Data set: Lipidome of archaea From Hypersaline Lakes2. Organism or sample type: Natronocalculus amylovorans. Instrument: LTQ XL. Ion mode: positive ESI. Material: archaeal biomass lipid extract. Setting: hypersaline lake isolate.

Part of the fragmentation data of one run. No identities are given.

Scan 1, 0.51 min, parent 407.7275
360.1630 74%; 361.1364 25%; 362.2055 3%; 406.1137 100%

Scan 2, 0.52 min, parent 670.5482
369.0237 3%; 373.0037 2%; 651.1285 5%; 652.6578 22%; 653.2852 100%; 654.1631 28%; 668.3318 3%

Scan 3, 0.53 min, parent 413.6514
226.8793 5%; 338.4124 3%; 339.1531 4%; 341.0468 3%; 352.0362 4%; 353.9011 3%; 366.1541 100%; 367.2213 36%; 368.1724 7%; 368.9497 5%; 377.0748 3%; 379.1955 3%; 384.0313 3%; 394.0620 8%; 395.0446 19%; 396.2219 21%; 397.0614 19%; 411.4942 8%

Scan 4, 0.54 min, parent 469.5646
248.9509 14%; 282.9608 13%; 338.2532 9%; 383.3633 9%; 384.0848 100%; 385.0999 24%; 422.0688 15%; 422.9133 17%; 423.9289 10%; 432.9645 14%; 449.1147 21%; 450.2829 21%; 451.0499 52%; 452.0359 31%; 452.9628 41%; 458.7758 12%; 467.1425 54%; 468.0628 53%

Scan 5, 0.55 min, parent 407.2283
360.1601 100%; 361.1380 28%; 362.1805 4%; 389.0441 2%

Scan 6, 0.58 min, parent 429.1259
336.1225 10%; 337.0690 2%; 338.1454 12%; 339.2192 2%; 356.0712 2%; 366.0744 7%; 382.0388 23%; 383.9607 100%; 385.0752 20%; 409.0240 2%; 410.0302 4%; 411.1465 10%; 411.9011 25%; 412.9011 5%; 427.0439 4%

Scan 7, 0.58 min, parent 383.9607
336.2053 18%; 337.3328 10%; 338.1906 100%; 339.1472 16%

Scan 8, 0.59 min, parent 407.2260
360.2133 100%; 361.1590 24%; 362.1496 3%

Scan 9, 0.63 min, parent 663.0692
551.0508 17%; 552.1389 3%; 607.1176 100%; 608.2099 12%

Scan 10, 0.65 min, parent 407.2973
360.1478 100%; 361.2304 29%; 362.2054 4%

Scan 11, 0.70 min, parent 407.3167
360.1492 100%; 361.2382 26%; 362.2142 3%

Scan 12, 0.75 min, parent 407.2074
360.2118 100%; 361.1500 23%; 362.1618 3%

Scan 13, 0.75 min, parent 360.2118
301.0559 100%; 302.6797 12%; 313.7272 21%; 343.0126 50%; 345.2299 22%

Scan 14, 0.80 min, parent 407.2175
360.1133 100%; 361.1350 26%; 362.2239 3%

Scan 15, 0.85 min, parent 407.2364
360.1084 100%; 361.1639 26%; 362.2321 4%

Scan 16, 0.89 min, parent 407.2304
360.2167 100%; 361.1554 22%; 362.1953 4%

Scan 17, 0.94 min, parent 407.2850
360.1708 100%; 361.1216 24%; 362.2506 3%

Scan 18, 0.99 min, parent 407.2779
360.1320 100%; 361.1229 28%; 362.2599 4%

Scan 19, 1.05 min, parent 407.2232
360.1682 100%; 361.1132 27%; 362.1974 3%

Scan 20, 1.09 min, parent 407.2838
360.1606 100%; 361.2173 25%; 362.1681 3%

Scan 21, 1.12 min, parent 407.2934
360.1529 100%; 361.2145 24%; 362.1739 3%

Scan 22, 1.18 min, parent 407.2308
360.1640 100%; 361.1700 25%; 362.2159 3%; 407.2331 3%

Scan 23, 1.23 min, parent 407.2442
360.1084 100%; 361.1825 27%; 362.2159 3%; 407.2417 4%

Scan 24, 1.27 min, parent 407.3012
360.1394 100%; 361.1299 28%; 362.2077 4%

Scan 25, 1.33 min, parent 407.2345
360.1380 100%; 361.1165 27%; 362.2306 3%

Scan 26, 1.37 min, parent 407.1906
360.1869 100%; 361.1412 24%; 362.1651 3%

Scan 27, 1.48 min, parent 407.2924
360.1090 100%; 361.2071 26%; 362.2084 3%

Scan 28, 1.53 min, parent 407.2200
360.2310 100%; 361.1932 24%; 362.2334 3%

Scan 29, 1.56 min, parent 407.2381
360.2210 100%; 361.1693 24%; 362.2008 4%

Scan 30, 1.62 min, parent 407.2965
360.1488 100%; 361.1329 27%; 362.1949 4%

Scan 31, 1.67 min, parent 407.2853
360.1337 100%; 361.1636 26%; 362.2246 3%

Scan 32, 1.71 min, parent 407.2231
360.1094 100%; 361.1631 26%; 362.1952 4%

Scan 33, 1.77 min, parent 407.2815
360.1591 100%; 361.2141 26%; 362.1771 3%

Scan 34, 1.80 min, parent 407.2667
360.1906 100%; 361.1775 23%; 362.2259 3%

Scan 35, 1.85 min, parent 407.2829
360.1575 100%; 361.2063 26%; 362.1808 3%

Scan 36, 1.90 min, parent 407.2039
360.0927 100%; 361.1746 27%; 362.2238 4%

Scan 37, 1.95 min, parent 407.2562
360.1660 100%; 361.1436 27%; 362.1207 3%

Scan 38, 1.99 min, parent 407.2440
360.0875 100%; 361.1821 27%; 362.2088 3%

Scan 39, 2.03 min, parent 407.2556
360.1110 100%; 361.2118 26%; 362.2775 3%

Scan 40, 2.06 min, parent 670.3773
369.1979 6%; 373.1060 5%; 651.1972 5%; 652.6600 14%; 653.2958 100%; 654.2775 16%

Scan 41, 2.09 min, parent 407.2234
360.2107 100%; 361.2386 24%; 362.1204 3%; 407.2245 4%

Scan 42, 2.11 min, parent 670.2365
369.1360 8%; 370.2563 2%; 373.0629 6%; 651.0457 5%; 652.6619 21%; 653.2631 100%; 654.1830 13%; 668.3118 3%

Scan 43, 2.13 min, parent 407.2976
360.1582 100%; 361.1544 26%; 362.2220 4%

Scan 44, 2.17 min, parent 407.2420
360.2121 100%; 361.1699 23%; 362.2014 4%

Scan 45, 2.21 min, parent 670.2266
369.1067 11%; 373.0669 6%; 650.2372 2%; 651.1042 6%; 652.5814 26%; 653.2204 100%; 654.2545 13%; 668.2438 3%

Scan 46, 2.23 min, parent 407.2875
360.1169 100%; 361.1580 24%; 362.1933 3%

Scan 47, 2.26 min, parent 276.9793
85.0266 4%; 95.0678 17%; 110.0878 4%; 163.0146 5%; 194.0755 14%; 198.9505 10%; 206.1236 3%; 208.9726 7%; 217.0168 100%; 220.1697 3%; 275.2451 9%

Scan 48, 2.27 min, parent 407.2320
360.1248 100%; 361.2243 27%; 362.1926 4%

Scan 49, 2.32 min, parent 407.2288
360.1634 100%; 361.1438 26%; 362.1830 3%

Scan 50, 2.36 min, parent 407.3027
360.2032 100%; 361.1647 26%; 362.1241 4%

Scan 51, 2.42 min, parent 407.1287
360.1511 100%; 361.2188 26%; 362.2015 3%

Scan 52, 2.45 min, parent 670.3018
369.0992 5%; 373.0398 6%; 650.6300 2%; 651.2590 3%; 652.4709 10%; 653.1127 100%; 654.2188 18%

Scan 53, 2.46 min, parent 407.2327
360.1945 100%; 361.2198 26%; 362.2422 2%

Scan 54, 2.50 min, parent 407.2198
360.1072 100%; 361.1835 27%; 362.2340 3%

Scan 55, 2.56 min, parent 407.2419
360.1236 100%; 361.2122 27%; 362.2071 2%

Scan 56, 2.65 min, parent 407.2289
360.1677 100%; 361.2137 23%; 362.1814 3%

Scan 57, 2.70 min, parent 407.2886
360.1580 100%; 361.2285 25%; 362.2193 3%

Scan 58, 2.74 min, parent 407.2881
360.1291 100%; 361.1001 26%; 362.2480 4%

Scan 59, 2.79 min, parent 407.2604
360.1996 100%; 361.1966 23%; 362.1698 3%

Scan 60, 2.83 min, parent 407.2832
360.2146 100%; 361.2280 24%; 362.2773 3%

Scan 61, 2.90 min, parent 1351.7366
266.8474 7%; 280.9792 36%; 281.9522 7%; 324.7902 14%; 340.8218 34%; 341.9901 11%; 354.8710 89%; 355.9157 28%; 357.0184 13%; 428.9112 100%; 429.9019 32%; 430.8615 18%; 502.7842 39%; 503.7888 18%; 504.8232 9%; 576.5986 7%; 1332.3141 7%; 1333.3864 7%

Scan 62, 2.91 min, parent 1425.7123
280.9397 24%; 281.9169 5%; 324.9238 14%; 325.8684 5%; 326.9372 8%; 340.9297 34%; 341.8281 8%; 354.9064 96%; 355.9933 27%; 356.9232 9%; 414.8681 5%; 428.9158 100%; 429.8654 36%; 430.9584 15%; 502.7805 46%; 503.8161 15%; 504.8275 9%; 576.5927 5%

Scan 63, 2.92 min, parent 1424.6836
280.9932 21%; 281.9383 4%; 324.8725 16%; 326.9798 7%; 340.8923 33%; 341.9048 7%; 354.9038 82%; 356.0224 19%; 356.9446 4%; 414.8542 4%; 428.8967 100%; 429.8511 27%; 430.9397 9%; 502.7953 43%; 503.8062 15%; 504.8884 5%; 576.6008 6%; 1406.2317 4%

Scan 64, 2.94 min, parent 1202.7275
264.8735 5%; 266.9203 10%; 280.9706 56%; 281.9649 10%; 324.9222 10%; 340.9111 32%; 341.9001 7%; 354.9624 81%; 355.9156 18%; 356.9692 6%; 428.9031 100%; 429.9184 30%; 430.8827 11%; 502.7922 43%; 503.7493 15%; 504.8936 7%; 1184.3728 8%; 1185.3813 8%

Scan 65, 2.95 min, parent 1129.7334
266.8413 14%; 280.9460 40%; 281.9151 8%; 324.7973 8%; 340.9250 29%; 341.9817 7%; 354.8925 99%; 355.9455 28%; 356.9753 13%; 428.9150 100%; 429.8419 35%; 430.8375 19%; 502.8048 25%; 503.8423 11%; 504.9111 6%; 1110.3650 8%; 1111.3734 9%; 1112.4695 5%

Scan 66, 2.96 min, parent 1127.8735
248.8727 3%; 250.8563 4%; 264.9940 3%; 266.8906 13%; 280.8829 37%; 281.9603 5%; 324.8478 7%; 340.8373 26%; 341.9271 5%; 354.9526 88%; 355.9141 16%; 428.8891 100%; 429.9559 24%; 502.8738 25%; 503.9358 6%; 576.5411 5%; 1110.3898 9%; 1111.5687 5%

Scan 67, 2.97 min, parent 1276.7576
266.8816 11%; 280.9495 47%; 281.9455 9%; 324.8909 14%; 340.8272 27%; 341.8776 7%; 354.9207 100%; 355.8911 23%; 357.0009 8%; 428.8734 95%; 429.9647 27%; 430.9501 8%; 502.7437 43%; 503.7400 16%; 504.9275 6%; 576.6379 6%; 1258.4224 6%; 1259.4020 5%

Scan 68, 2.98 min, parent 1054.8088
248.9074 5%; 250.8330 5%; 266.8682 12%; 280.8967 53%; 281.9282 10%; 324.8558 5%; 340.9130 16%; 354.9670 100%; 355.9308 23%; 356.8881 9%; 428.8593 43%; 429.8412 14%; 430.9705 7%; 502.7794 32%; 503.8885 12%; 504.9430 4%; 1036.4211 7%; 1037.5242 6%

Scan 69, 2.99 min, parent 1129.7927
250.9205 6%; 266.9472 12%; 280.9821 37%; 281.9969 8%; 324.9381 8%; 340.8824 28%; 341.9387 8%; 354.9277 95%; 355.9254 29%; 356.9080 14%; 428.9203 100%; 429.8970 36%; 430.8447 18%; 502.7418 24%; 503.7967 11%; 504.8599 6%; 1110.4948 9%; 1111.5132 8%

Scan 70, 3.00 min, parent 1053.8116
221.0739 3%; 248.9030 5%; 250.9339 4%; 264.9273 4%; 266.8562 15%; 280.9441 51%; 282.0156 8%; 324.9210 4%; 340.8540 18%; 354.9234 100%; 355.8901 22%; 428.8562 47%; 430.0270 13%; 502.8166 34%; 503.8314 10%; 576.6627 8%; 1036.4951 6%; 1037.4280 4%

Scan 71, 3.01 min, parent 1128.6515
250.9761 5%; 266.9196 12%; 280.9535 38%; 281.9061 7%; 324.8275 8%; 340.8976 30%; 341.9589 5%; 354.8435 94%; 355.9272 23%; 357.0826 6%; 428.9263 100%; 429.9183 30%; 430.9385 9%; 502.8286 26%; 503.8002 10%; 576.7126 5%; 1110.3439 11%; 1111.3833 6%

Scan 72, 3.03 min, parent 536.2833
209.0959 2%; 267.1061 2%; 275.1339 3%; 281.0940 3%; 346.0889 5%; 347.1039 3%; 359.2439 2%; 387.1300 3%; 399.1742 6%; 400.1353 4%; 412.1819 2%; 444.1773 100%; 445.2459 26%; 454.2127 3%; 467.1714 11%; 468.1729 3%; 518.7919 2%; 521.2039 4%

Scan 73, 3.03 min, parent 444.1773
170.9658 45%; 175.0132 38%; 183.0850 35%; 185.1833 34%; 239.1354 35%; 241.1601 46%; 254.1259 69%; 255.1159 98%; 267.1553 66%; 269.0636 48%; 294.0406 39%; 305.1939 32%; 307.1984 62%; 323.1154 37%; 338.1276 94%; 350.2308 46%; 375.1687 100%; 429.1548 92%

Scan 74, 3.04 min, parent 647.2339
347.0679 1%; 384.9909 3%; 386.2470 1%; 441.1116 24%; 442.0903 8%; 443.1206 1%; 535.2975 1%; 591.2377 7%; 592.1815 3%; 593.2015 1%; 647.2302 100%
